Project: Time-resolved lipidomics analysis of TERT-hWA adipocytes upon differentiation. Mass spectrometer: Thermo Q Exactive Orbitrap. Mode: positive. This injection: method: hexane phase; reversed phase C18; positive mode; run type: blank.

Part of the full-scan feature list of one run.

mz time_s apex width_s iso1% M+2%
483.3776 347 4.3e4 24 - -
304.3001 347 3.6e4 193 - -
280.1753 347 3.4e4 56 - -
318.2278 347 3.4e4 298 - -
335.2217 347 3.4e4 19 - -
402.8248 350 7.2e4 419 - -
427.2825 350 5.8e4 35 - -
1131.6182 350 5.4e4 11 - -
507.3691 350 4.7e4 59 - -
536.1661 350 4.1e4 140 - -
567.3215 352 1.4e5 54 - -
405.3002 352 8.1e4 40 - -
298.3106 352 5.6e4 76 - -
1103.6224 352 3.8e4 13 101 -
1110.6856 352 3.7e4 11 - -
334.2226 352 3.2e4 112 - -
484.3794 355 1.2e5 11 - -
276.2171 355 3.2e4 78 - -
519.3603 358 1.6e5 56 - -
478.4103 358 5.7e4 51 - -
566.1765 358 4.9e4 19 - -
506.2099 358 3.7e4 13 - -
332.9156 358 2.5e4 32 - -
532.3919 360 1.1e5 56 40 -
518.3764 360 9.4e4 48 - -
358.8541 360 8.4e4 650 - -
522.3115 360 8.3e4 54 - -
955.5701 360 7.2e4 13 55 -
461.3090 360 5.0e4 48 - -
371.1014 360 4.9e4 62 - -
592.4033 360 4.0e4 51 - -
269.1363 360 3.0e4 40 - -
280.0970 360 2.8e4 82 - -
254.1964 360 2.2e4 19 - -
490.3451 363 1.1e5 56 35 -
568.3252 363 5.1e4 56 - -
416.8129 363 4.2e4 500 - -
294.2641 363 2.8e4 51 - -
514.8763 363 2.5e4 40 - -
504.3217 366 3.3e4 32 - -
694.8329 366 2.4e4 35 - -
962.6349 369 1.5e5 21 67 -
730.2452 369 1.5e5 11 65 -
546.4076 369 1.2e5 56 38 -
322.2227 369 4.5e4 285 - -
504.3993 369 3.0e4 24 - -
967.5914 371 1.0e5 19 71 -
392.2598 371 9.2e4 11 - -
990.6675 371 8.7e4 19 58 -
324.2747 371 3.0e4 51 - -
330.2639 371 2.8e4 19 - -
674.7747 371 2.8e4 48 - -
459.2683 371 2.4e4 21 - -
476.3521 374 1.7e5 11 - -
376.3422 374 3.6e4 62 - -
454.4619 374 2.8e4 16 - -
640.5366 374 2.4e4 21 - -
521.2697 377 5.8e4 11 - -
384.2080 377 3.4e4 16 - -
536.4523 377 2.6e4 19 - -
274.1647 377 2.4e4 19 - -
578.4217 379 5.1e4 11 58 -
831.5747 379 5.0e4 56 - -
482.3248 379 4.8e4 53 - -
304.2121 379 3.2e4 32 - -
661.4653 382 4.3e4 24 - -
285.1310 382 2.3e4 13 - -
324.3263 385 1.6e5 19 - -
293.1734 385 3.6e4 282 - -
369.4288 387 5.8e4 85 - -
345.3366 387 4.7e4 27 - -
302.2327 387 3.1e4 21 - -
360.8507 387 3.1e4 115 - -
362.2171 387 2.4e4 16 - -
369.2425 390 1.4e5 8 - -
443.3043 390 6.3e4 56 - -
256.8507 390 2.7e4 27 - -
632.4310 392 1.9e5 11 - -
495.3951 392 8.7e4 11 - -
399.3473 392 3.6e4 53 - -
606.4153 395 1.2e5 13 - -
589.3893 395 1.1e5 11 - -
552.4837 395 4.8e4 37 - -
476.3737 395 4.2e4 21 - -
327.3452 395 3.8e4 45 - -
431.3161 395 3.4e4 21 - -
453.2988 395 3.2e4 13 - -
535.3994 395 3.0e4 45 - -
476.9063 395 2.9e4 29 - -
371.8849 395 2.5e4 19 - -
429.2611 395 2.4e4 11 - -
442.3894 398 9.7e4 11 - -
441.7884 398 3.8e4 48 - -
596.7585 398 2.4e4 29 - -
404.3313 400 1.2e5 11 - -
508.4574 406 6.4e4 24 - -
494.8305 406 5.3e4 392 - -
380.2800 406 3.5e4 277 - -
552.7890 406 3.2e4 56 - -
557.4455 406 3.0e4 11 - -
253.1799 408 1.6e5 16 - -
426.8420 408 8.3e4 398 - -
295.2267 408 5.2e4 45 - -
509.3249 408 4.6e4 29 - -
496.3405 408 4.3e4 13 - -
303.2897 408 3.3e4 19 - -
508.8573 408 3.3e4 118 - -
300.2536 408 2.9e4 72 - -
274.1648 408 2.7e4 35 - -
319.2844 408 2.5e4 16 - -
488.3951 411 1.6e5 35 27 -
516.4265 411 1.4e5 32 35 -
595.3760 411 7.9e4 11 - -
371.3997 411 3.0e4 19 - -
528.7711 411 2.8e4 13 - -
458.4206 411 2.7e4 43 - -
266.8497 411 2.2e4 19 - -
869.3732 414 1.4e5 11 - -
493.3504 414 1.3e5 29 35 -
513.3223 414 5.0e4 11 - -
283.2258 414 2.6e4 19 - -
464.4312 416 7.6e4 24 - -
472.2910 416 7.0e4 37 - -
332.8400 416 5.2e4 618 - -
460.7833 416 2.8e4 16 - -
326.3419 419 1.6e5 53 - -
335.2216 419 3.2e4 53 - -
440.4469 419 2.9e4 45 - -
490.3894 422 1.2e5 27 38 -
580.2284 422 1.1e5 27 51 -
467.3138 422 9.2e4 27 - -
640.1953 422 7.1e4 11 - -
271.1154 422 3.4e4 102 - -
804.2643 424 1.1e5 11 - -
445.3316 424 1.0e5 35 - -
1166.7489 424 7.2e4 13 - -
468.8155 424 6.1e4 361 - -
586.3538 424 4.7e4 11 - -
371.1012 424 4.0e4 29 - -
499.9051 424 2.6e4 48 - -
1159.6860 427 1.6e5 11 76 -
687.4152 427 1.4e5 13 - -
420.4053 427 1.1e5 35 - -
536.8032 427 5.7e4 355 - -
448.4002 427 4.8e4 51 - -
587.3744 427 4.5e4 11 - -
407.3341 427 2.5e4 19 - -
367.2269 430 1.9e5 11 - -
1138.7571 430 9.4e4 13 79 -
1143.7127 430 6.8e4 11 - -
290.1963 430 3.8e4 282 - -
414.3131 430 3.3e4 32 - -
375.0665 430 2.8e4 13 - -
564.3679 432 6.9e4 11 - -
901.6521 432 5.0e4 16 - -
349.2373 432 3.9e4 32 - -
631.8095 432 3.6e4 231 - -
406.7849 432 3.4e4 38 - -
759.5022 432 3.0e4 21 - -
270.9779 432 2.6e4 16 - -
492.4426 435 9.4e4 40 - -
436.8710 435 7.1e4 387 - -
887.6377 435 3.8e4 19 - -
294.2642 435 3.0e4 207 - -
859.6063 438 1.6e5 24 61 19
368.8831 438 1.2e5 666 - -
447.3216 438 9.0e4 22 - -
492.3755 438 7.4e4 32 - -
469.3019 438 7.0e4 40 - -
492.4634 438 6.6e4 16 - -
911.7161 438 4.6e4 13 - -
267.1582 438 3.6e4 287 - -
630.8057 438 3.4e4 263 - -
429.8436 438 3.3e4 80 - -
484.8017 438 3.3e4 132 - -
747.4811 438 3.0e4 16 - -
303.2895 438 2.9e4 19 - -
262.2531 438 2.6e4 16 - -
694.4601 440 1.5e5 11 - -
666.4285 440 1.2e5 11 - -
931.6433 440 1.1e5 22 57 -
537.3171 440 6.3e4 32 - -
549.3363 440 5.6e4 16 - -
572.8479 440 4.2e4 258 - -
393.2873 440 3.6e4 119 - -
299.2584 440 3.2e4 237 - -
300.8956 443 1.4e5 733 - -
447.3797 443 1.1e5 38 - -
447.3733 443 9.8e4 38 - -
289.1800 443 8.4e4 35 - -
492.4351 443 8.2e4 35 - -
469.3642 443 7.3e4 40 - -
376.3787 443 6.6e4 38 - -
534.4160 443 6.4e4 24 - -
447.3890 443 4.0e4 13 - -
350.8221 443 3.4e4 400 - -
492.4538 443 3.1e4 13 - -
253.2161 443 3.1e4 99 - -
280.1754 443 2.8e4 48 - -
459.2540 446 1.1e5 11 - -
609.3348 446 8.6e4 11 - -
606.7876 446 4.7e4 342 - -
603.4242 446 3.8e4 27 - -
274.1646 446 2.9e4 43 - -
258.1703 448 4.0e4 298 - -
284.8701 448 3.2e4 73 - -
421.3101 451 1.9e5 11 - -
358.3320 451 3.4e4 32 - -
427.3792 454 1.4e5 24 - -
724.5068 454 7.1e4 16 - -
493.3705 457 5.7e4 32 - -
674.7752 457 4.0e4 237 - -
256.8507 457 3.7e4 46 - -
307.8571 457 3.6e4 95 - -
291.8718 457 3.2e4 255 - -
334.2227 457 3.1e4 170 - -
929.6845 459 1.8e5 16 72 28
307.1904 459 1.7e5 13 - -
649.4020 459 1.6e5 11 - -
340.3576 459 1.4e5 13 - -
521.4402 459 1.1e5 43 - -
562.4837 459 6.6e4 38 - -
910.7138 459 6.2e4 30 - -
893.6855 459 4.7e4 24 - -
563.3699 459 3.2e4 49 - -
450.3219 459 3.0e4 138 - -
442.3899 459 3.0e4 19 - -
281.2111 459 2.5e4 27 - -
426.3134 462 1.3e5 11 - -
285.2426 462 3.1e4 51 - -
365.3455 462 2.9e4 22 - -
294.8662 462 2.9e4 27 - -
284.2070 462 2.7e4 19 - -
430.8411 462 2.7e4 46 - -
280.2483 462 2.6e4 22 - -
356.3527 462 2.4e4 24 - -
489.8763 462 2.3e4 19 - -
482.2883 465 2.9e4 108 - -
504.8603 467 5.0e4 331 - -
452.3372 467 2.6e4 65 - -
428.8391 467 2.1e4 24 - -
463.3193 470 1.1e5 40 33 -
496.3798 470 9.0e4 11 - -
448.4363 470 6.0e4 21 - -
303.2896 470 2.4e4 32 - -
480.1584 470 2.4e4 16 - -
448.2745 473 9.3e4 11 - -
352.2483 473 2.8e4 95 - -
558.3588 475 1.4e5 11 - -
535.2828 475 8.3e4 13 - -
541.4510 475 2.9e4 84 - -
742.7626 475 2.9e4 95 - -
640.8344 475 2.3e4 16 - -
404.8220 475 2.3e4 35 - -
461.3066 478 1.1e5 13 38 -
434.3061 478 8.5e4 11 - -
604.4369 481 6.3e4 11 - -
648.1945 481 6.0e4 22 58 -
265.1803 481 2.4e4 68 - -
544.4581 483 1.8e5 22 36 -
537.3563 483 9.3e4 19 31 -
592.5520 483 5.0e4 13 - -
497.2588 483 2.9e4 181 - -
266.1391 483 2.7e4 57 - -
252.9974 483 2.5e4 40 - -
572.3825 486 3.4e4 21 - -
368.2649 486 2.6e4 38 - -
337.2350 486 2.5e4 41 - -
393.3394 489 1.0e5 22 - -
352.2333 489 3.4e4 326 - -
405.3344 489 2.8e4 19 - -
467.3174 492 1.9e5 22 29 -
497.3611 492 1.6e5 35 38 -
462.1473 492 4.9e4 46 - -
445.3354 492 4.7e4 19 - -
483.2915 492 4.4e4 14 - -
302.2329 492 2.8e4 135 - -
280.0970 492 2.6e4 19 - -
278.2694 492 2.5e4 65 - -
475.3791 494 1.6e5 32 35 -
654.2478 494 9.2e4 19 64 45
274.1647 494 2.9e4 132 - -
348.9906 494 2.8e4 27 - -
497.8314 494 2.6e4 16 - -
578.3741 497 3.9e4 11 - -
513.3366 497 3.8e4 30 - -
432.2813 497 2.6e4 41 - -
535.2831 500 6.8e4 11 - -
552.7895 500 2.5e4 19 - -
569.3635 503 1.8e5 13 35 -
592.4369 503 1.8e5 11 - -
513.3013 503 1.3e5 11 - -
558.3591 503 9.7e4 11 - -
585.3580 503 8.3e4 19 51 -
332.3314 503 4.0e4 494 - -
564.4303 505 1.3e5 14 - -
724.5075 505 1.0e5 19 52 -
592.4615 505 8.2e4 14 - -
696.4755 505 5.0e4 16 - -
698.7921 505 2.8e4 16 - -
679.4497 508 4.9e4 16 - -
304.2123 508 2.7e4 43 - -
328.2485 508 2.3e4 19 - -
461.3064 510 6.7e4 11 - -
548.5259 510 6.1e4 19 - -
381.3416 510 2.6e4 54 - -
694.4972 513 1.4e5 11 - -
283.1756 513 2.7e4 87 - -
365.3462 513 2.4e4 35 - -
699.4526 516 1.4e5 11 - -
340.3579 516 1.1e5 16 - -
404.4106 516 4.6e4 27 - -
256.8508 516 2.9e4 46 - -
777.8136 516 2.4e4 35 - -
608.4686 519 1.8e5 14 40 -
506.4006 519 1.4e5 11 - -
319.2846 521 2.6e4 73 - -
609.3962 524 1.0e5 8 - -
563.3710 524 2.6e4 38 - -
383.3316 527 5.1e4 16 - -
481.4737 527 5.1e4 22 - -
511.3771 527 4.3e4 30 - -
565.8191 527 2.6e4 65 - -
293.2102 527 2.1e4 19 - -
422.3424 530 1.9e5 11 - -
662.4790 530 1.1e5 11 - -
690.5100 530 7.5e4 11 - -
631.4736 530 6.8e4 11 - -
489.3948 530 4.0e4 33 - -
436.4002 530 2.6e4 25 - -
676.5312 532 3.4e4 11 - -
283.1511 532 2.8e4 97 - -
494.3349 532 2.7e4 13 - -
499.2899 535 4.7e4 16 - -
754.5051 538 1.2e5 11 45 -
733.4474 538 8.9e4 11 - -
782.5368 538 8.8e4 11 - -
778.5055 538 7.9e4 11 - -
274.1717 538 2.5e4 22 - -
311.1470 540 2.3e4 65 - -
700.4944 543 6.9e4 11 - -
541.4510 543 2.8e4 27 - -
431.2378 543 2.2e4 22 - -
607.3919 546 1.4e5 14 - -
624.4185 546 1.2e5 14 - -
629.3730 546 1.0e5 14 - -
713.4571 549 1.2e5 41 49 -
631.4970 551 2.0e5 14 46 -
586.4250 551 1.7e5 11 - -
614.4574 551 1.6e5 11 53 -
504.4994 551 6.7e4 22 - -
586.4409 554 1.4e5 11 - -
559.4342 554 8.7e4 11 - -
373.0699 554 3.1e4 146 - -
503.4100 557 4.1e4 30 - -
672.7781 557 4.1e4 279 - -
299.1469 557 3.8e4 200 - -
525.3929 557 3.5e4 30 - -
760.2018 560 1.8e5 13 78 63
710.4918 560 1.5e5 11 - -
572.4887 560 1.0e5 16 - -
672.4997 560 1.0e5 11 - -
305.1362 560 8.8e4 11 - -
565.3876 560 5.4e4 14 - -
578.3739 560 4.5e4 11 - -
305.2526 560 3.1e4 127 - -
283.9732 560 2.8e4 51 - -
740.7659 560 2.8e4 24 - -
337.2352 560 2.7e4 97 - -
280.0971 560 2.5e4 89 - -
548.4679 562 3.6e4 32 - -
283.2259 562 2.8e4 103 - -
295.1519 562 2.5e4 19 - -
280.2486 562 2.4e4 51 - -
507.3482 565 9.0e4 11 - -
640.5885 565 4.9e4 21 - -
728.2666 565 4.7e4 13 - -
259.2057 565 3.8e4 200 - -
497.8314 568 2.9e4 57 - -
541.4508 568 2.8e4 56 - -
699.7974 568 2.6e4 116 - -
582.8632 568 2.6e4 67 - -
452.3372 568 2.6e4 40 - -
284.2224 570 2.7e4 130 - -
269.0746 573 4.9e4 451 - -
294.2281 573 2.3e4 35 - -
349.0605 576 3.3e4 116 - -
433.3654 576 2.7e4 21 - -
365.3460 576 2.5e4 38 - -
278.8938 576 1.9e4 19 - -
271.0331 578 7.3e4 218 - -
629.3715 578 2.5e4 16 - -
278.2694 578 2.4e4 16 - -
719.8548 581 2.8e4 76 - -
328.2485 581 2.4e4 67 - -
267.1207 584 2.8e4 151 - -
406.7853 584 2.6e4 13 - -
330.2642 584 2.4e4 70 - -
480.1590 584 2.3e4 22 - -
271.1897 584 2.3e4 19 - -
